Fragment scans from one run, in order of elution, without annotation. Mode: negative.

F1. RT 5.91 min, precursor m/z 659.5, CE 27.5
<pre>
	(253.0 0.044)
	(277.3 0.079)
	(280.3 0.044)
	(281.3 0.119)
	(283.1 0.059)
	(310.9 0.081)
	(347.3 0.067)
	(349.4 0.056)
	(364.3 0.085)
	(365.2 1.000)
	(366.2 0.241)
	(392.5 0.100)
	(598.5 0.364)
	(599.6 0.111)
	(615.3 0.070)
	(616.5 0.288)
	(617.6 0.048)
	(627.6 0.703)
	(628.7 0.365)
	(641.0 0.141)
	(641.6 0.275)
	(642.7 0.192)
</pre>

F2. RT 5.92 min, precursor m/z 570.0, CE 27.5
<pre>
	(409.3 1.000)
</pre>

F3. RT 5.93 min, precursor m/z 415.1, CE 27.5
<pre>
	(297.3 0.099)
	(323.2 0.907)
	(341.1 1.000)
</pre>

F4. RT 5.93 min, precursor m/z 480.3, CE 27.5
<pre>
	(408.3 0.093)
	(409.3 1.000)
	(423.2 0.067)
	(424.3 0.645)
	(437.4 0.041)
</pre>

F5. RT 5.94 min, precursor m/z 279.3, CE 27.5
<pre>
	(259.2 0.047)
	(261.1 1.000)
	(262.2 0.132)
	(279.3 0.073)
</pre>

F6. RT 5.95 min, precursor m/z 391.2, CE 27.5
<pre>
	(299.2 1.000)
	(317.2 0.443)
</pre>

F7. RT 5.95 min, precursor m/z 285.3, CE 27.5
<pre>
	(123.0 0.061)
	(159.0 0.103)
	(161.2 0.051)
	(174.0 0.737)
	(175.2 0.048)
	(189.2 0.134)
	(201.2 0.135)
	(239.2 0.045)
	(265.3 0.103)
	(267.2 1.000)
	(268.3 0.169)
</pre>

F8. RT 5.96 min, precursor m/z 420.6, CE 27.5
<pre>
	(217.0 0.071)
	(227.0 0.124)
	(284.8 0.123)
	(285.4 0.115)
	(297.0 0.059)
	(311.4 0.112)
	(313.3 0.069)
	(327.3 0.448)
	(329.3 0.539)
	(345.2 0.318)
	(347.2 0.064)
	(348.1 0.073)
	(349.3 0.078)
	(357.3 0.061)
	(363.3 0.126)
	(364.4 0.319)
	(376.5 0.127)
	(377.6 0.137)
	(378.4 0.202)
	(387.3 0.530)
	(388.2 0.119)
	(389.3 0.228)
	(392.4 0.086)
	(393.4 0.065)
	(401.4 0.581)
	(402.5 0.225)
	(403.3 1.000)
	(405.5 0.154)
</pre>

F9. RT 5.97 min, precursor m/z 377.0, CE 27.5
<pre>
	(259.3 1.000)
	(285.2 0.280)
	(303.2 0.990)
</pre>

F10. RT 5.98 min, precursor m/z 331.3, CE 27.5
<pre>
	(313.3 1.000)
	(314.4 0.152)
</pre>

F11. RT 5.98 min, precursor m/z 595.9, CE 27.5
<pre>
	(364.7 0.043)
	(415.1 0.048)
	(417.1 0.051)
	(435.3 0.330)
	(463.4 1.000)
	(464.4 0.251)
	(493.4 0.059)
	(505.4 0.840)
	(506.4 0.365)
	(537.5 0.113)
	(559.4 0.066)
	(563.6 0.063)
	(564.6 0.080)
	(578.1 0.195)
	(579.3 0.128)
	(580.5 0.072)
</pre>

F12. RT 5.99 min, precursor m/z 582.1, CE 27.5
<pre>
	(435.3 1.000)
	(461.3 0.050)
</pre>

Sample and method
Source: Rattus norvegicus
MS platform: Thermo Q Exactive Orbitrap
Study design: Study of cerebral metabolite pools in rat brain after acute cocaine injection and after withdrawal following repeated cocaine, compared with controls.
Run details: material: brain tissue; method: negative mode, reversed phase C18-PFP; chromatography: Reversed phase; ACE Excel 2 C18-PFP (100 x 2.1mm, 2um)
Dataset: Cocaine administration and withdrawal
